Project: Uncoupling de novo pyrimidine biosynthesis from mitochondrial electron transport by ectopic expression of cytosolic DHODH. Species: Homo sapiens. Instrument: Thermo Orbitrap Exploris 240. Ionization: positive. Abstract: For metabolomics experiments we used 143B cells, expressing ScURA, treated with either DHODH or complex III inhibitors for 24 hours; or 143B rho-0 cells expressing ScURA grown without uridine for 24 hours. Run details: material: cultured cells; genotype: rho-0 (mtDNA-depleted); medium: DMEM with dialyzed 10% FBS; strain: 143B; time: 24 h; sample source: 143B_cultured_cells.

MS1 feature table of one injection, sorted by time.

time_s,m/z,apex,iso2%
708,709.672,4.9e4,-
709,197.101,1.0e5,-
709,130.098,5.1e4,-
710,194.085,1.0e6,-
710,176.122,8.4e5,-
710,112.087,7.5e4,-
710,70.065,5.0e4,-
711,257.153,7.3e4,-
711,527.047,5.3e4,-
712,240.144,1.0e5,-
712,373.065,8.6e4,-
712,714.644,5.4e4,-
713,175.115,7.6e4,-
714,779.701,4.9e4,-
715,410.041,9.7e4,-
716,714.727,1.3e5,-
716,212.102,6.8e4,-
719,100.077,4.9e4,-
720,194.085,1.1e6,-
724,240.144,1.3e5,-
724,416.873,9.6e4,-
729,714.810,5.0e4,-
733,194.085,1.1e6,-
737,253.965,5.2e4,-
741,240.144,1.1e5,-
745,213.095,5.3e4,-
748,714.727,7.2e4,-
748,254.949,5.5e4,-
749,574.827,7.5e4,-
752,193.998,9.2e5,-
752,240.143,1.0e5,-
753,212.099,1.6e5,-
753,212.103,5.6e4,-
757,764.793,5.1e4,-
758,255.945,2.4e5,-
760,236.938,5.6e4,-
761,786.776,5.3e4,-
762,282.991,6.6e4,-
762,714.643,5.2e4,-
763,390.882,1.2e5,-
